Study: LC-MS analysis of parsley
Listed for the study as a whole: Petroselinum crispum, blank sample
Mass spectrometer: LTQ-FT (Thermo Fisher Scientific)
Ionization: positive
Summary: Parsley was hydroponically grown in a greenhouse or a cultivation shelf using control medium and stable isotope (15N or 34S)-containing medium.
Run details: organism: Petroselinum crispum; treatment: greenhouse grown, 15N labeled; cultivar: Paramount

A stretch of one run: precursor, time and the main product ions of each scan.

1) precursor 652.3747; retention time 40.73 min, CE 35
* '265.118': 22
* '385.207': 30
* '429.175': 30
* '473.164': 1000

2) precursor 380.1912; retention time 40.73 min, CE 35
* '197.916': 119
* '214.182': 225
* '216.131': 134
* '218.135': 195
* '244.911': 148
* '270.061': 116
* '291.034': 105
* '296.221': 278
* '306.284': 97
* '316.209': 148
* '320.216': 134
* '322.365': 145
* '337.703': 383
* '338.331': 660
* '353.220': 226
* '362.174': 1000
* '365.217': 268
* '371.676': 266

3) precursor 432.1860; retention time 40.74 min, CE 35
* '130.886': 129
* '248.999': 126
* '260.188': 139
* '277.020': 200
* '299.342': 152
* '324.140': 167
* '341.789': 259
* '365.041': 379
* '373.304': 125
* '376.356': 152
* '379.109': 493
* '380.335': 353
* '384.817': 219
* '396.280': 225
* '413.200': 139
* '414.315': 368
* '415.268': 1000
* '422.701': 225

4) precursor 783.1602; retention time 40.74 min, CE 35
* '287.046': 310
* '288.113': 187
* '289.170': 120
* '329.158': 61
* '330.120': 33
* '331.162': 35
* '518.069': 31
* '519.057': 100
* '535.096': 315
* '536.238': 582
* '537.213': 1000
* '560.202': 29
* '561.164': 37
* '577.175': 26
* '578.263': 40
* '579.168': 66
* '749.212': 57
* '767.136': 123

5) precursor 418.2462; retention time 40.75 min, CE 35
* '365.110': 1000
* '382.748': 67

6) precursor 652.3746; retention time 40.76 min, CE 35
* '265.063': 20
* '385.193': 29
* '429.151': 22
* '473.156': 1000

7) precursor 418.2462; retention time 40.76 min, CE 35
* '257.104': 20
* '366.154': 1000
* '382.800': 38
* '383.821': 140
* '401.203': 78

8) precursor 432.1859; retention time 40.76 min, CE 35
* '149.026': 189
* '238.852': 171
* '251.222': 176
* '276.188': 188
* '282.352': 114
* '331.158': 114
* '353.215': 136
* '360.212': 262
* '361.146': 118
* '365.180': 888
* '367.982': 188
* '379.051': 300
* '395.180': 184
* '400.807': 492
* '401.888': 525
* '415.233': 1000
* '422.826': 273
* '423.695': 221

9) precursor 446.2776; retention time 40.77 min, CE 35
* '147.014': 73
* '206.165': 20
* '234.994': 42
* '365.069': 1000
* '429.108': 26

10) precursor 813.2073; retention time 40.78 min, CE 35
* '271.035': 805
* '433.110': 927
* '519.047': 103
* '565.198': 68
* '595.180': 127
* '637.141': 84
* '651.184': 67
* '663.202': 27
* '681.131': 1000
* '727.005': 132
* '763.262': 25
* '769.089': 31
* '780.506': 56
* '781.290': 159
* '795.272': 43

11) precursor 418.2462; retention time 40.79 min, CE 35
* '257.196': 22
* '365.072': 102
* '366.170': 1000
* '383.182': 118
* '401.212': 35

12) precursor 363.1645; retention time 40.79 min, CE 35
* '145.074': 104
* '147.024': 1000
* '188.967': 185
* '190.966': 266
* '233.044': 89
* '234.835': 410
* '277.039': 149
* '278.952': 26
* '307.128': 54
* '321.165': 47
* '347.327': 82

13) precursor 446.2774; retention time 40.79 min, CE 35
* '146.923': 70
* '234.983': 47
* '365.005': 1000

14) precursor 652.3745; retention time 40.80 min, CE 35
* '220.928': 23
* '264.963': 22
* '430.181': 25
* '473.151': 578
* '474.173': 1000

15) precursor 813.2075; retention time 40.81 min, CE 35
* '271.118': 761
* '433.097': 947
* '475.248': 22
* '519.172': 105
* '565.129': 56
* '595.164': 140
* '637.136': 80
* '651.120': 67
* '663.142': 35
* '681.074': 1000
* '727.027': 133
* '769.060': 29
* '780.395': 32
* '781.379': 94
* '795.228': 33

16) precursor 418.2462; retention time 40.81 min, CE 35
* '365.981': 1000
* '381.929': 27
* '383.167': 58
* '383.990': 53
* '401.235': 24

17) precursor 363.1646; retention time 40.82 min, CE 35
* '145.039': 100
* '146.946': 1000
* '189.100': 196
* '190.997': 232
* '233.049': 50
* '235.023': 346
* '277.097': 117
* '278.935': 28
* '307.282': 22
* '321.070': 45
* '322.998': 33
* '347.248': 57

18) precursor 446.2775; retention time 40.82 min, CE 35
* '147.000': 77
* '235.004': 44
* '365.109': 1000

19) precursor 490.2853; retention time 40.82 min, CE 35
* '455.193': 71
* '473.126': 1000

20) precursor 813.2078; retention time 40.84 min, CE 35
* '271.046': 703
* '433.078': 886
* '519.084': 93
* '565.155': 53
* '595.185': 106
* '637.106': 73
* '651.146': 62
* '663.213': 26
* '681.094': 1000
* '727.049': 119
* '769.201': 23
* '781.367': 45
* '795.091': 23

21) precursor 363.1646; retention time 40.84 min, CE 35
* '145.006': 137
* '146.934': 1000
* '189.006': 154
* '190.993': 300
* '232.858': 47
* '234.995': 323
* '277.067': 115
* '279.183': 24
* '320.992': 67

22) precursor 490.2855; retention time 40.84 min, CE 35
* '455.067': 74
* '473.200': 1000

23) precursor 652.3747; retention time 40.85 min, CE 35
* '264.958': 25
* '386.213': 24
* '430.180': 26
* '473.197': 592
* '474.179': 1000

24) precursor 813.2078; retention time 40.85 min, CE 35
* '271.064': 557
* '272.095': 368
* '433.085': 487
* '434.139': 671
* '519.148': 53
* '520.115': 75
* '566.123': 50
* '595.090': 48
* '596.061': 102
* '638.210': 81
* '651.041': 24
* '652.165': 69
* '664.181': 38
* '681.150': 286
* '682.149': 1000
* '727.122': 31
* '728.162': 120
* '796.340': 27

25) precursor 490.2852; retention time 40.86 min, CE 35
* '455.164': 65
* '473.140': 1000

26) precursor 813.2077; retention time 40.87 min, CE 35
* '271.076': 509
* '272.101': 386
* '433.087': 481
* '434.175': 607
* '519.323': 49
* '520.259': 74
* '565.176': 44
* '566.115': 66
* '595.092': 36
* '596.041': 108
* '638.199': 69
* '652.193': 65
* '681.088': 223
* '682.133': 1000
* '727.305': 42
* '728.084': 138
* '782.408': 36
* '796.241': 30

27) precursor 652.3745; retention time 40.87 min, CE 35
* '221.069': 25
* '265.004': 25
* '309.141': 23
* '385.218': 26
* '429.140': 27
* '430.254': 21
* '473.212': 765
* '474.171': 1000

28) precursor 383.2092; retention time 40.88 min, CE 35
* '180.820': 150
* '196.869': 176
* '207.204': 659
* '208.253': 171
* '221.149': 500
* '238.903': 134
* '245.029': 218
* '255.954': 230
* '294.287': 153
* '295.102': 263
* '309.278': 142
* '324.244': 701
* '355.365': 363
* '356.333': 230
* '364.699': 172
* '365.312': 1000
* '366.124': 168
* '368.186': 142

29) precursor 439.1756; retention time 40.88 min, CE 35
* '289.138': 21
* '290.161': 27
* '291.120': 28
* '393.229': 25
* '394.994': 22
* '421.227': 1000

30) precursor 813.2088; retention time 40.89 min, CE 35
* '271.014': 539
* '272.111': 424
* '433.082': 481
* '434.125': 732
* '519.166': 58
* '520.211': 71
* '565.130': 55
* '566.177': 121
* '595.262': 62
* '596.164': 92
* '638.282': 65
* '651.310': 31
* '652.133': 69
* '664.133': 32
* '681.291': 347
* '682.250': 1000
* '728.054': 135
* '796.312': 28

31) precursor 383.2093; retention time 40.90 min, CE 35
* '134.994': 166
* '155.070': 112
* '175.144': 182
* '201.197': 185
* '207.233': 238
* '237.133': 114
* '253.245': 141
* '275.275': 177
* '281.182': 132
* '316.306': 86
* '323.335': 131
* '336.786': 261
* '351.355': 97
* '355.190': 560
* '356.415': 294
* '359.880': 311
* '365.043': 1000
* '367.208': 409

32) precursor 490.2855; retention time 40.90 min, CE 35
* '455.949': 71
* '474.065': 1000

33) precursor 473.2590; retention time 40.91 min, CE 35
* '147.036': 168
* '175.063': 105
* '177.088': 392
* '190.997': 199
* '220.944': 233
* '234.933': 625
* '265.122': 135
* '279.076': 323
* '297.063': 184
* '309.172': 115
* '323.152': 238
* '333.082': 193
* '351.233': 120
* '367.070': 188
* '385.105': 249
* '427.206': 268
* '429.140': 171
* '455.246': 1000

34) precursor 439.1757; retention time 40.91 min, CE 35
* '213.107': 23
* '289.096': 68
* '395.160': 31
* '397.147': 24
* '420.756': 64
* '421.371': 1000

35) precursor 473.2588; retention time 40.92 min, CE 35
* '147.001': 216
* '177.041': 375
* '190.991': 327
* '206.973': 172
* '221.197': 218
* '235.057': 897
* '251.126': 105
* '265.071': 128
* '279.087': 455
* '297.152': 157
* '323.049': 363
* '367.066': 433
* '371.288': 109
* '385.216': 277
* '411.089': 102
* '427.234': 263
* '429.276': 342
* '455.181': 1000

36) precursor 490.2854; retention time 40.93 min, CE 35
* '455.389': 20
* '456.204': 68
* '473.179': 132
* '474.204': 1000

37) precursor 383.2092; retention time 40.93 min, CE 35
* '207.159': 585
* '213.069': 76
* '293.205': 120
* '295.340': 104
* '301.053': 88
* '310.943': 92
* '320.896': 469
* '322.344': 176
* '329.138': 82
* '336.971': 314
* '339.355': 114
* '351.012': 180
* '353.216': 148
* '356.150': 252
* '364.265': 67
* '365.127': 1000
* '368.134': 256
* '373.875': 271

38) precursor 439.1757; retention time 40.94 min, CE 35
* '231.135': 20
* '290.265': 33
* '323.354': 28
* '420.276': 39
* '421.158': 1000

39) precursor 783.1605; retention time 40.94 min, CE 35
* '287.083': 617
* '329.128': 61
* '517.224': 79
* '535.042': 1000
* '559.177': 24
* '577.069': 35
* '747.058': 24
* '764.919': 53

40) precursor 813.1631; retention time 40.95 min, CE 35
* '271.161': 569
* '317.106': 168
* '359.103': 43
* '433.126': 750
* '479.147': 33
* '519.181': 76
* '547.154': 67
* '565.160': 1000
* '589.054': 24
* '595.099': 105
* '607.113': 53
* '637.197': 53
* '651.193': 59
* '663.036': 22
* '681.126': 775
* '726.960': 98
* '769.077': 22
* '795.130': 55

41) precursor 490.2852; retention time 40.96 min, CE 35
* '456.149': 70
* '473.376': 245
* '474.213': 1000

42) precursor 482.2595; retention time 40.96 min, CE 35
* '153.040': 140
* '170.921': 110
* '302.201': 170
* '319.777': 190
* '333.041': 289
* '351.118': 115
* '352.156': 213
* '387.849': 102
* '402.421': 174
* '435.686': 325
* '438.487': 249
* '446.384': 157
* '447.015': 254
* '454.156': 137
* '464.293': 1000
* '464.997': 766
* '473.281': 189
* '473.981': 153

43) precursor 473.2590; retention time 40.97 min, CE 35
* '147.050': 80
* '176.959': 227
* '191.033': 192
* '221.084': 116
* '235.094': 935
* '264.823': 90
* '279.113': 324
* '293.200': 89
* '297.300': 370
* '309.136': 120
* '323.082': 227
* '367.172': 223
* '371.175': 85
* '385.143': 114
* '411.101': 134
* '427.146': 229
* '429.252': 335
* '455.175': 1000

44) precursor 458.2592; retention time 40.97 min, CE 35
* '133.036': 27
* '279.101': 1000

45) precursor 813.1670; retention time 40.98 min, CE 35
* '271.159': 255
* '317.156': 183
* '359.254': 58
* '433.118': 300
* '479.130': 28
* '519.146': 28
* '547.110': 77
* '565.071': 1000
* '589.183': 26
* '595.091': 39
* '607.111': 47
* '637.173': 31
* '651.177': 34
* '681.086': 313
* '727.061': 43
* '795.200': 51

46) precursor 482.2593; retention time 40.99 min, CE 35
* '158.149': 94
* '312.288': 93
* '332.900': 164
* '345.185': 204
* '351.116': 108
* '352.329': 173
* '374.212': 87
* '379.366': 131
* '396.040': 104
* '406.160': 96
* '406.822': 113
* '433.192': 81
* '446.060': 110
* '447.183': 164
* '454.270': 86
* '464.357': 1000
* '465.055': 966
* '473.190': 402

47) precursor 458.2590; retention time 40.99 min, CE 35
* '133.107': 24
* '279.106': 1000

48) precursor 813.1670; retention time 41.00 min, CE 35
* '271.115': 503
* '272.136': 293
* '317.064': 172
* '318.230': 97
* '433.095': 409
* '434.223': 477
* '547.195': 64
* '548.222': 151
* '565.075': 343
* '566.114': 1000
* '595.981': 72
* '608.071': 83
* '638.206': 62
* '652.106': 77
* '681.111': 256
* '682.252': 660
* '728.076': 125
* '795.935': 149

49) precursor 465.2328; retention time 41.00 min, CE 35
* '170.959': 150
* '289.044': 96
* '301.214': 201
* '303.164': 525
* '315.070': 124
* '321.240': 210
* '345.231': 77
* '369.118': 69
* '403.204': 72
* '405.022': 71
* '411.069': 78
* '419.364': 95
* '421.250': 190
* '422.106': 122
* '423.379': 424
* '429.052': 331
* '447.210': 1000
* '456.128': 116

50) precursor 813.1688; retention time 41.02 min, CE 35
* '271.072': 106
* '317.195': 164
* '359.110': 54
* '433.077': 144
* '479.142': 23
* '547.111': 78
* '565.062': 1000
* '589.103': 25
* '607.016': 35
* '651.233': 21
* '681.162': 144
* '727.034': 27
* '777.060': 21
* '795.071': 50

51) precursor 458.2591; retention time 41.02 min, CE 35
* '133.039': 26
* '279.199': 1000

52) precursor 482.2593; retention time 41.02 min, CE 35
* '164.160': 62
* '171.139': 86
* '311.239': 61
* '319.030': 63
* '331.997': 82
* '332.924': 248
* '345.301': 60
* '351.860': 125
* '366.114': 53
* '415.500': 80
* '439.244': 53
* '444.295': 122
* '445.161': 125
* '447.105': 375
* '464.215': 1000
* '464.961': 721
* '470.555': 134
* '473.481': 116

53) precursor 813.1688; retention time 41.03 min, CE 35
* '271.033': 218
* '272.051': 125
* '317.098': 138
* '318.129': 99
* '359.267': 66
* '360.144': 54
* '433.130': 208
* '434.186': 222
* '547.171': 59
* '548.214': 98
* '565.087': 395
* '566.222': 1000
* '608.140': 75
* '681.226': 149
* '682.138': 350
* '728.273': 49
* '778.121': 46
* '796.094': 102

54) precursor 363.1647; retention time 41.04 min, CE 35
* '155.165': 45
* '165.069': 33
* '182.920': 265
* '200.919': 158
* '258.725': 39
* '305.304': 66
* '317.061': 34
* '319.301': 29
* '321.134': 36
* '327.046': 81
* '335.300': 100
* '345.083': 1000
* '346.266': 44
* '348.413': 20

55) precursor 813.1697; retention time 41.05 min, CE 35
* '270.974': 174
* '272.101': 142
* '317.110': 157
* '318.180': 123
* '359.113': 56
* '360.184': 67
* '433.160': 244
* '434.112': 266
* '547.153': 43
* '548.253': 159
* '565.224': 523
* '566.136': 1000
* '596.072': 44
* '608.097': 91
* '681.253': 148
* '682.220': 357
* '728.087': 65
* '796.160': 99

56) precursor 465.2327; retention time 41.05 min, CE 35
* '170.857': 91
* '271.262': 66
* '289.054': 66
* '301.225': 113
* '302.190': 113
* '303.181': 1000
* '315.142': 63
* '321.206': 285
* '333.277': 112
* '345.068': 122
* '369.152': 74
* '421.259': 185
* '422.434': 89
* '423.286': 491
* '429.141': 212
* '447.340': 917
* '449.005': 62
* '456.464': 141

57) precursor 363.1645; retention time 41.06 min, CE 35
* '137.024': 36
* '154.999': 31
* '182.910': 223
* '201.041': 354
* '245.005': 38
* '261.008': 22
* '272.217': 23
* '273.250': 39
* '274.862': 28
* '289.017': 29
* '298.799': 22
* '305.220': 95
* '327.183': 56
* '335.150': 74
* '345.054': 1000

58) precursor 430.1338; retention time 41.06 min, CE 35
* '146.940': 39
* '230.852': 52
* '235.140': 31
* '249.270': 35
* '274.227': 42
* '341.240': 34
* '359.074': 42
* '365.889': 44
* '367.134': 120
* '371.255': 31
* '377.008': 123
* '385.222': 36
* '393.342': 47
* '394.718': 1000
* '395.351': 419
* '411.444': 198
* '412.747': 878
* '421.251': 36

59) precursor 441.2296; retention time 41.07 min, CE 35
* '147.014': 163
* '175.137': 21
* '204.983': 1000
* '219.054': 64
* '223.064': 38
* '277.189': 184
* '294.171': 37
* '295.218': 695
* '321.290': 35
* '423.267': 330

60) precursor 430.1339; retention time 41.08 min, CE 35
* '173.052': 138
* '202.766': 137
* '225.196': 135
* '296.986': 139
* '299.319': 188
* '326.019': 226
* '358.846': 150
* '365.125': 131
* '369.322': 141
* '370.375': 309
* '393.473': 274
* '394.730': 1000
* '399.338': 136
* '403.028': 206
* '409.100': 131
* '411.319': 782
* '412.471': 292
* '413.137': 208

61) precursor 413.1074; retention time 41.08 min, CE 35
* '173.169': 90
* '191.086': 63
* '228.949': 94
* '230.291': 60
* '238.090': 259
* '285.134': 86
* '311.246': 119
* '335.155': 90
* '341.010': 148
* '352.878': 109
* '354.167': 140
* '366.320': 76
* '367.175': 194
* '377.325': 102
* '383.230': 141
* '394.417': 443
* '395.341': 1000
* '403.235': 100

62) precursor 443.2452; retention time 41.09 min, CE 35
* '146.915': 139
* '205.026': 1000
* '206.107': 45
* '221.109': 50
* '277.191': 33
* '279.297': 41
* '295.265': 30
* '297.303': 261
* '424.373': 43
* '425.324': 339

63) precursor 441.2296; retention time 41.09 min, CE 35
* '146.991': 161
* '175.130': 20
* '205.054': 1000
* '219.155': 68
* '223.007': 30
* '277.154': 177
* '295.169': 810
* '321.212': 36
* '423.295': 351

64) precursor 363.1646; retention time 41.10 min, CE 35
* '126.985': 49
* '165.036': 40
* '173.157': 30
* '182.867': 357
* '200.927': 251
* '217.023': 38
* '229.150': 29
* '241.007': 44
* '286.020': 27
* '287.126': 35
* '303.250': 49
* '305.259': 181
* '317.307': 166
* '319.007': 59
* '327.379': 66
* '334.947': 182
* '345.098': 1000
* '348.270': 47

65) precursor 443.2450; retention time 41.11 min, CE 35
* '146.938': 136
* '205.054': 1000
* '206.088': 28
* '221.199': 50
* '277.256': 22
* '279.187': 40
* '296.353': 45
* '297.309': 302
* '424.262': 26
* '425.250': 356

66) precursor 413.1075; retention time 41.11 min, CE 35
* '145.064': 310
* '192.120': 88
* '209.240': 281
* '243.290': 224
* '249.030': 227
* '271.097': 140
* '281.964': 193
* '311.335': 316
* '326.675': 464
* '351.315': 135
* '353.418': 143
* '354.272': 321
* '366.716': 231
* '368.113': 143
* '369.304': 1000
* '370.025': 330
* '385.222': 140
* '395.322': 831

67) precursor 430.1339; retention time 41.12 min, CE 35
* '191.150': 43
* '199.057': 35
* '214.068': 34
* '215.182': 32
* '295.976': 32
* '315.178': 31
* '327.301': 46
* '335.203': 31
* '340.794': 64
* '342.191': 57
* '359.327': 32
* '370.048': 57
* '377.054': 120
* '395.012': 1000
* '401.798': 34
* '411.479': 312
* '412.726': 647
* '420.853': 57

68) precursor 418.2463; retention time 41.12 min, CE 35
* '146.979': 24
* '365.075': 1000
* '382.179': 123
* '382.896': 25
* '400.272': 62

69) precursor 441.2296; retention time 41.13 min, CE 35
* '147.068': 163
* '205.099': 1000
* '219.156': 69
* '223.058': 31
* '277.290': 175
* '295.275': 689
* '321.197': 32
* '423.306': 349

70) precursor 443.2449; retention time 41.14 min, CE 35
* '146.927': 141
* '205.015': 1000
* '221.078': 51
* '277.105': 30
* '279.146': 49
* '297.195': 294
* '425.209': 400

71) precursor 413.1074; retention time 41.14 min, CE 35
* '164.972': 150
* '173.163': 134
* '228.238': 91
* '231.280': 91
* '245.131': 238
* '289.205': 283
* '327.980': 103
* '354.080': 122
* '356.224': 103
* '357.769': 304
* '358.383': 84
* '367.273': 84
* '368.440': 110
* '370.241': 273
* '377.276': 208
* '394.307': 216
* '395.421': 1000
* '398.084': 72

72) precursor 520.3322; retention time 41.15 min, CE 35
* '503.221': 1000

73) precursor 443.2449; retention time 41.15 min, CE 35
* '147.004': 152
* '147.940': 42
* '205.083': 1000
* '206.093': 378
* '221.107': 46
* '222.120': 21
* '277.237': 24
* '279.155': 39
* '297.223': 267
* '298.215': 169
* '425.292': 203
* '426.305': 335

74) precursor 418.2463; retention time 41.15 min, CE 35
* '365.011': 1000
* '375.651': 44
* '382.036': 26
* '382.759': 74
* '400.409': 42
